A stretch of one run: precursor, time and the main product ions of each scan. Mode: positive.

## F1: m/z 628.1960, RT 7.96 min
225.0434 100
355.0665 88
223.0645 74
371.1022 67
299.0627 61
429.0960 43
356.0735 34
357.0686 30
373.0978 30
430.0961 27
281.0492 26
359.0334 25
285.0138 25
268.9796 25

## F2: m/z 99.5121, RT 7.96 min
97.0099 100
88.0034 51
98.0075 27
78.9986 16
76.9335 7
94.9432 7
83.9997 6
88.0819 5
96.9897 4
89.0277 3
88.9971 2

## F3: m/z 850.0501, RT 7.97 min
808.0009 100
809.0080 20
245.9380 15
283.2846 14
227.9267 13
282.2813 12
175.9906 11
563.9709 9
319.9347 8
212.9167 7
543.9573 6
248.9259 6
225.9320 5
228.9111 5

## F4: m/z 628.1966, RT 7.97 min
355.0678 100
225.0440 90
299.0659 86
223.0650 65
371.1035 57
267.0044 31
285.0096 30
372.1129 26
149.0439 26
190.9973 23
373.0968 23
297.0818 20
445.1249 19
224.0634 18

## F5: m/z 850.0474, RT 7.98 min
808.0035 100
808.9991 23
850.0494 14
684.6443 12
683.6386 12
245.9370 9
685.6405 7
543.9598 6
246.9196 5
675.9758 5
175.9885 5
283.2844 4
693.9938 4
265.2711 4

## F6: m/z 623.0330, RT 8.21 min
227.9259 100
623.0382 85
393.9735 84
229.9217 78
475.9981 75
455.9859 71
287.9471 70
125.9917 63
289.9428 63
147.1162 59
331.9549 58
223.0502 55
621.3206 54
279.1177 52

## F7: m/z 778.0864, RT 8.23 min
693.9869 100
694.9965 35
736.0569 28
226.9144 21
149.1064 18
262.2469 16
429.9541 13
522.5234 13
737.0651 12
205.9239 11
541.9663 11
118.0870 11
113.0577 11
151.1476 10

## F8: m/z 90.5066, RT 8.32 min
79.0016 100
88.0022 45

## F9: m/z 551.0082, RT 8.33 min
115.9642 100
537.0008 48
117.9590 39
471.9748 34
480.9908 34
247.9274 33
170.9364 33
549.2585 31
212.9171 26
298.3481 24
342.9348 24
476.7724 24
428.3457 23
509.9847 23

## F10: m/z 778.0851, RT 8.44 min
693.9905 100
736.0418 25
262.2552 25
165.9431 18
226.9134 17
215.1417 16
380.7406 16
87.0458 15
246.9192 15
561.9615 15
694.9914 14
775.5610 13
775.6682 13
317.9465 12

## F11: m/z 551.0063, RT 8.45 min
527.9913 100
115.9628 98
117.9593 70
95.0098 66
536.9967 64
229.9226 51
471.9865 43
250.9104 42
480.9911 37
135.9708 37
483.9918 31
280.2657 30
296.2618 30
536.5352 29

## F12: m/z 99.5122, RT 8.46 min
97.0091 100
88.0037 68
98.0068 10
89.0036 9
79.9995 7
78.9982 7
83.9968 7
88.9910 6
93.0024 5
76.9149 4
80.9414 3

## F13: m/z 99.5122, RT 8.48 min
97.0096 100
88.0037 43
98.0054 15
89.0008 7
81.0700 4
88.9859 4
97.1071 4
92.9497 3
75.9456 3
84.9328 2
78.9995 1

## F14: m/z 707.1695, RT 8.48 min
184.0750 100
707.1664 35
185.0769 8
365.1403 8
705.5457 7
86.0969 6
124.9989 6
357.0663 6
241.9438 5
703.5785 5
225.0453 5
622.0170 5
207.0292 4
704.5735 4

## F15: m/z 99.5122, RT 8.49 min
97.0096 100
88.0046 31
98.0058 21
89.0021 19
78.9984 11
75.9455 4
97.9594 3

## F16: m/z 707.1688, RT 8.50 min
184.0733 100
707.1677 54
86.0965 16
124.9986 15
373.1028 11
207.0329 8
225.0408 8
185.0786 7
299.0594 7
267.0008 6
703.5804 6
431.0945 5
365.1337 5
223.0696 4

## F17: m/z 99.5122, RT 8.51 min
97.0100 100
88.0046 68
98.0033 30
78.9993 12
83.9968 9
89.0017 9

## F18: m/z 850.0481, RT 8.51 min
808.0042 100
809.0100 23
850.0426 10
227.9261 9
675.9780 9
245.9345 8
228.9129 7
167.9392 6
299.9276 6
248.9142 6
215.9716 4
182.9702 4
165.9472 4
583.9758 4

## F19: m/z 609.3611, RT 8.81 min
609.3566 100
181.0832 10
177.1197 10
262.2632 9
337.1093 8
287.1028 7
607.5228 7
199.0641 6
235.0905 6
211.9633 5
198.8863 5
341.3834 5
273.1514 5
285.0113 5

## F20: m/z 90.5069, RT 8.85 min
88.0032 100

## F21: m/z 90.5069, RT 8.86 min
88.0041 100
83.9976 22
78.9993 21
88.0272 17
88.0890 10

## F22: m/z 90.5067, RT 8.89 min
88.0043 100
83.9970 32
78.9973 29
84.9466 26

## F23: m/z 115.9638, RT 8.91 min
115.9645 100
92.9466 33
76.9321 10
91.9660 9
98.9628 7
87.0242 3

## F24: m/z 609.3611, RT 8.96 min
609.3655 100
359.1740 5
535.0954 5
210.0754 4
157.1072 4
355.0777 4
116.8736 4
107.0871 4
140.0426 4
606.4709 4
169.0852 4
101.0698 4
283.0276 4
79.0693 4

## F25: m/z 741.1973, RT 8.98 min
299.0616 100
117.0918 35
359.0281 33
300.0624 30
281.0494 28
355.0724 26
429.0879 25
239.0985 23
415.0411 23
149.0447 21
175.1355 20
167.0555 20
344.9756 18
225.0434 18

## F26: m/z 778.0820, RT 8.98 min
693.9906 100
371.1057 37
355.0706 37
281.0499 33
299.0633 31
225.0472 27
264.2666 27
207.0359 25
694.9958 24
736.0352 21
301.0596 17
541.9564 17
682.5582 15
297.0874 15

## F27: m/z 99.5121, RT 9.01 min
97.0094 100
88.0035 58
98.0044 14
89.0008 9
82.0587 8
79.9964 6
77.9043 5
79.0004 5
83.9963 5
97.1223 2
84.9434 2
82.1078 1

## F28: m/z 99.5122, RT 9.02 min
97.0096 100
88.0048 71
98.0119 12
78.9990 12
89.0018 8
83.9975 6
81.0759 4

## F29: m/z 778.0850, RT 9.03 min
693.9986 100
371.0995 50
223.0673 32
264.2714 32
225.9301 29
359.0337 25
285.0082 25
268.9748 24
207.0298 23
694.9967 19
300.0615 18
267.0043 16
372.1025 16
225.0410 15

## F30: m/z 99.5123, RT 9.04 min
97.0090 100
88.0047 61
98.0092 37
78.9990 25
89.0023 16
93.0020 8
79.9998 6
91.0061 6
97.1298 6
84.9926 6
83.9965 6
76.9321 4
86.9404 3

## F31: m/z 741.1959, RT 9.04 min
299.0619 100
149.0440 48
117.0895 39
167.0555 38
108.0852 34
225.0433 33
175.1323 30
239.0972 27
281.0533 27
359.0341 26
737.5775 26
415.0401 20
300.0580 18
207.0276 16

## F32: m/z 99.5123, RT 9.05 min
97.0090 100
88.0049 54
98.0065 29
89.0038 24
78.9980 19
79.0538 7

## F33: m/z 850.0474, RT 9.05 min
808.0020 100
809.0024 16
245.9366 9
850.0527 8
675.9814 8
319.9358 4
227.9268 3
246.9209 3
810.0140 3
299.9293 3
655.9725 3
693.9915 3
431.9545 2
182.9696 2

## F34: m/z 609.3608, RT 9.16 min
609.3599 100
592.5671 14
593.5601 9
271.1107 7
238.1177 6
337.7115 5
135.1177 5
403.1975 5
195.0979 5
354.1078 5
287.1438 5
268.9748 5
211.1379 4
214.1136 4

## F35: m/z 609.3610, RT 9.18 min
609.3594 100
592.5598 12
593.5727 6
133.1065 5
199.0590 4
329.3248 4
607.4700 4
461.7941 4
607.5269 4
563.3463 3
214.0871 3
282.2754 3
593.2731 3
195.1497 3

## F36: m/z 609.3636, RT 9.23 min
609.3647 100
125.0885 12
592.5686 9
111.0404 9
359.1818 8
261.8948 7
213.0364 7
155.0288 6
133.0996 6
173.1264 6
198.0869 6
231.1016 6
214.9904 5
606.3624 5

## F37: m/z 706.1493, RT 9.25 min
706.1432 100
184.0740 68
365.1385 49
87.0426 29
495.2715 27
579.9776 23
607.3827 20
663.4516 19
117.0915 18
327.0830 18
283.2629 18
438.2781 17
439.2074 17
621.4156 17

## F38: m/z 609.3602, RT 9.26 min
609.3600 100
264.2648 9
592.5576 9
199.0579 8
108.0872 8
593.5754 7
564.3702 7
151.1465 6
589.1668 6
109.0995 6
271.1528 6
81.0679 6
607.4623 5
193.7761 5

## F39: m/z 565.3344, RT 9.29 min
565.3345 100
264.2694 30
265.2709 23
282.2767 22
310.3129 17
309.3193 10
299.3023 9
327.3351 9
284.2875 8
123.0436 8
283.2848 7
214.0819 7
544.2662 7
156.9624 6

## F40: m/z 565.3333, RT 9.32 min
565.3370 100
310.3128 17
299.3042 8
264.2761 6
327.3407 6
282.2753 6
123.0473 4
281.3069 4
308.2869 4
494.2416 4
251.1345 3
283.2802 3
319.2260 3
159.9027 3

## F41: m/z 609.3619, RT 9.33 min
609.3633 100
592.5647 7
91.0588 6
607.4807 5
565.5781 4
599.2242 4
195.1477 4
591.5430 4
371.0940 4
227.1300 3
228.2020 3
337.0910 3
533.3726 3
593.5747 3

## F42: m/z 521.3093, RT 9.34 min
521.3095 100
190.9044 16
284.2950 13
299.0634 12
476.4025 11
225.0384 10
271.1163 10
519.2903 10
162.9496 9
171.1201 8
121.0614 7
223.0587 7
265.2437 7
351.2991 7

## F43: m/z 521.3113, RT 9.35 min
521.3073 100
299.0660 11
207.0392 10
227.0195 9
193.1210 9
140.0519 8
101.0620 8
300.0660 8
129.0716 7
147.0632 7
205.9925 7
167.0704 7
519.2690 7
81.0697 7

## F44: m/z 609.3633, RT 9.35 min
609.3632 100
563.5568 10
121.1021 8
592.5667 8
264.2659 8
591.5750 5
114.0938 5
227.0851 5
584.0013 5
139.0177 5
118.9778 5
225.0584 4
207.1424 4
265.0951 4

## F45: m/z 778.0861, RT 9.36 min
693.9919 100
736.0317 21
694.9971 16
561.9763 11
117.0911 10
245.9349 10
149.9496 10
115.0739 10
541.9682 9
108.0857 8
225.9300 8
612.4245 7
737.0521 7
157.1255 7

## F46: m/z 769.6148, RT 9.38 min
769.6180 100
117.0907 7
215.1131 6
161.1292 5
357.3385 5
611.6406 5
157.1240 5
338.1178 5
757.9107 5
123.0423 5
204.1605 5
233.8839 5
178.9943 5
564.3736 5

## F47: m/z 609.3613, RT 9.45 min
609.3600 100
265.2506 18
214.0795 6
310.3135 6
123.0785 5
79.0538 5
149.1294 5
607.4719 5
280.2658 5
375.1673 5
607.5175 4
99.0418 4
283.2491 4
184.0006 4

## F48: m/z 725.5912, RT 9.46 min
725.5926 100
663.4324 8
397.3916 7
663.4675 7
149.1342 6
222.9567 5
437.2955 5
281.0446 4
641.4221 4
412.3642 4
439.1990 4
284.7192 4
721.6190 4
123.1149 3

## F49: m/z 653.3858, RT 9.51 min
653.3889 100
337.1053 46
338.1044 7
117.0891 5
271.1575 5
633.6439 5
632.6453 4
161.1286 4
223.1295 4
651.5294 3
651.7130 3
265.2827 3
172.0046 3
165.0871 3

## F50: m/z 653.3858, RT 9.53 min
653.3883 100
337.1046 17
367.3846 6
651.5516 6
650.5355 5
264.2677 5
175.0934 5
266.2821 5
397.3371 5
265.2721 5
108.0846 4
320.1733 4
87.0439 4
227.0848 4

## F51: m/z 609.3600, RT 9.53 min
609.3590 100
311.2983 19
265.2527 17
135.1153 8
563.3467 8
247.2517 7
117.0909 7
107.0837 7
101.0640 6
312.2950 6
271.1497 5
607.4696 5
266.2527 5
121.0671 5

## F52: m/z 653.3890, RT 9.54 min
653.3852 100
337.1047 42
133.0835 7
649.5529 6
338.1095 6
607.3707 5
386.3069 4
634.6584 4
286.2064 4
108.9096 4
176.1392 4
633.6212 4
199.0579 4
551.1062 4

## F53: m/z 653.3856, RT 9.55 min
653.3837 100
337.1078 31
338.1042 7
264.2679 4
429.2788 4
252.2640 4
228.0992 3
337.1753 3
191.0073 3
632.6484 3
651.5464 3
91.0554 3
339.1131 3
149.1284 3

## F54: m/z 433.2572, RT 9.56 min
151.0953 100
116.9867 93
234.0394 93
135.0933 91
121.0989 89
155.9825 83
157.0860 83
166.1343 83
214.0327 83
103.0390 80
115.0417 78
348.7390 78
113.0206 76
154.1041 76

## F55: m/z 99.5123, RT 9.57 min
97.0096 100
88.0030 58
98.0084 24
78.9805 13
87.9891 12
78.9983 11
82.9336 10
89.9999 9
79.1125 6

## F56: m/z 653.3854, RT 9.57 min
653.3892 100
337.1062 47
338.1072 12
339.1155 8
632.6392 7
117.0916 7
95.0840 6
633.6370 6
650.5383 6
170.0543 5
333.1439 5
651.5583 4
228.0920 4
650.6682 4

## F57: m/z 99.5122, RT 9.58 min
88.0039 100
97.0096 96
98.0042 25
88.9967 18
78.9990 17
83.9977 9
79.9962 8
92.9989 7

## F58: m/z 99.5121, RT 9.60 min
97.0094 100
88.0036 92
78.9987 39
98.0091 20
83.9963 12
79.0425 3

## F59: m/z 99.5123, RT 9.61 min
97.0098 100
88.0035 50
89.0020 20
79.0004 12
98.0085 7
83.0508 5

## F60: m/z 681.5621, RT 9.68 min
681.5660 100
365.1369 23
337.1046 9
366.1316 4
679.3082 4
379.3364 4
365.0879 3
136.9241 3
279.2117 3
597.9534 3
678.4595 3
679.6008 3
161.1192 3
262.2662 3

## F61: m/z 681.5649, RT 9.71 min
681.5646 100
365.1371 21
337.1049 18
124.0903 7
244.1028 6
366.1330 4
82.0734 4
117.0905 4
243.0978 4
427.3229 4
109.1043 4
99.0785 4
186.1198 4
462.3221 4

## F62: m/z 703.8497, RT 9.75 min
117.0908 100
108.0858 51
175.1316 43
115.0768 22
99.0797 21
87.0439 20
101.0947 16
233.1746 15
137.1042 13
159.1434 13
622.0753 12
157.1214 12
97.0654 11
579.9790 11

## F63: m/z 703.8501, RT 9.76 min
117.0911 100
115.0757 41
175.1343 39
87.0437 31
108.0862 23
99.0790 16
118.0963 13
309.2798 12
283.2667 10
137.1030 10
79.0655 10
365.1333 9
579.9770 9
97.0648 9

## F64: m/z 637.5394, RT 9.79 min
637.5443 100
339.1869 15
189.0042 14
357.1970 9
264.2669 9
341.1840 8
340.1826 8
95.0874 6
262.2548 6
174.9956 5
141.0910 5
623.6192 5
99.0832 5
117.0983 4

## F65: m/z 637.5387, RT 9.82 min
637.5394 100
339.1836 18
264.2653 13
167.0349 6
185.0142 5
623.6321 5
144.9945 5
341.1819 5
358.1927 5
223.0626 5
171.0092 5
189.0082 4
340.1918 4
266.2852 4

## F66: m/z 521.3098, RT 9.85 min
521.3098 100
503.4898 10
155.0008 9
137.1345 8
225.0448 8
109.0745 7
223.0641 5
235.1412 5
123.0393 5
409.1717 5
95.0502 5
135.1249 5
209.0294 5
139.0345 5

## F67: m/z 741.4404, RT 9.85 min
741.4395 100
739.6050 22
299.0563 17
233.1714 17
184.0696 13
574.3673 11
204.8564 11
240.7877 10
228.0303 10
189.1100 9
148.1167 9
401.1719 9
734.3976 9
377.2179 9

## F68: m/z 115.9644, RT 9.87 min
115.9645 100
92.9465 18
97.1011 12
100.0391 11
93.0578 11
75.9264 8
92.9281 7

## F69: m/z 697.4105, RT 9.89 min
697.4107 100
695.5773 8
309.2758 6
176.9881 6
695.6543 5
104.8984 5
86.0950 4
138.0692 4
695.5148 4
531.2422 4
297.1076 4
354.1757 4
209.0792 4
151.0925 4

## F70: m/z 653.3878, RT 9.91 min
653.3881 100
337.1064 46
339.1772 8
338.1063 7
265.2679 5
209.1124 4
264.2721 4
137.1309 3
261.1823 3
596.9204 3
419.3513 3
181.0542 3
295.1718 3
153.0945 3

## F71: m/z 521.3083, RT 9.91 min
521.3081 100
225.0435 9
149.1400 7
97.0671 6
115.0713 6
235.1324 6
271.1120 6
106.0383 6
498.2901 6
111.0408 6
207.1426 6
299.0724 6
277.1454 5
209.0138 5

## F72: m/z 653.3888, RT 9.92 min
653.3916 100
337.1062 41
339.1080 7
338.1045 7
638.6236 5
264.2661 5
541.2690 4
133.0873 4
212.2365 4
205.1958 4
223.1048 4
546.3181 4
118.0810 4
309.1394 4

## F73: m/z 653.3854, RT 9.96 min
653.3857 100
337.1058 40
651.6967 7
651.4427 6
338.1103 5
81.0344 5
111.0421 4
357.1953 4
650.6723 4
315.1488 3
419.2003 3
339.2185 3
360.1482 2
237.1239 2

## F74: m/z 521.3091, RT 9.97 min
521.3088 100
299.0689 11
519.2643 8
223.0629 7
476.4000 5
477.8428 5
301.1342 5
121.0977 4
91.0580 4
165.0874 4
174.0615 4
183.0675 4
80.0279 4
167.0517 4

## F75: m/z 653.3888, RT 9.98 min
653.3865 100
337.1063 51
651.4456 8
338.1057 7
339.1093 6
175.1316 5
467.8134 5
264.2703 5
444.7732 5
334.2759 4
640.4973 4
339.1800 4
337.0640 4
239.1397 4

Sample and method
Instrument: maXis
Run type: blank
Project: CMI - UVA Fecal Metabolomics 10.11.2018
